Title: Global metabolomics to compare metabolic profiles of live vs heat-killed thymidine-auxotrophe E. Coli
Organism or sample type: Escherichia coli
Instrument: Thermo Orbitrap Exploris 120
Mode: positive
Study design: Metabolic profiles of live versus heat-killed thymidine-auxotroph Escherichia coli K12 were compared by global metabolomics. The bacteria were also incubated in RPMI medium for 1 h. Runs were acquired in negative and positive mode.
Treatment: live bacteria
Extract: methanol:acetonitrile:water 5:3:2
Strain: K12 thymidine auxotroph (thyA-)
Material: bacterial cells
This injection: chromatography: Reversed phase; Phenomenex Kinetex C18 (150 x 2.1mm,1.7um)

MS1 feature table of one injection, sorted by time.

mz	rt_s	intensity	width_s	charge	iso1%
101.012	271	5.0e4	2	-	-
82.537	271	6.3e5	18	-	-
105.520	271	4.2e4	7	-	-
182.988	271	3.3e4	2	-	-
167.977	271	3.0e4	3	-	-
131.974	272	4.5e5	2	-	-
119.086	272	1.7e5	14	-	-
101.012	272	4.9e4	3	-	-
159.969	272	7.3e5	8	-	-
131.974	272	4.2e5	3	-	-
102.034	273	6.0e5	2	-	-
119.029	273	5.6e4	5	-	-
185.985	273	3.1e4	3	-	-
99.014	273	7.1e5	1	-	-
79.018	273	3.0e5	13	-	-
70.013	273	2.1e5	19	-	-
82.022	273	4.8e4	13	-	-
112.520	274	5.5e4	9	-	-
181.996	274	8.5e4	2	-	-
120.037	274	3.6e4	2	-	-
97.515	274	7.3e5	3	-	-
185.985	274	3.3e4	2	-	-
102.034	275	5.7e5	4	-	-
90.507	275	3.5e5	3	-	-
184.986	275	2.7e5	3	-	-
101.012	275	4.2e4	1	-	-
98.016	275	3.9e4	3	-	-
115.964	275	1.0e5	2	-	-
181.996	275	7.1e4	1	-	-
202.012	275	3.2e4	7	-	-
101.012	276	4.1e4	2	-	-
112.018	276	4.6e5	2	-	-
131.974	277	3.7e5	4	-	-
73.532	277	1.3e5	9	-	-
143.959	277	5.1e4	4	-	-
120.037	277	3.1e4	3	-	-
159.969	278	7.3e5	3	-	-
141.114	278	6.1e5	33	-	-
82.537	278	5.7e5	1	-	-
100.033	278	3.0e4	14	-	-
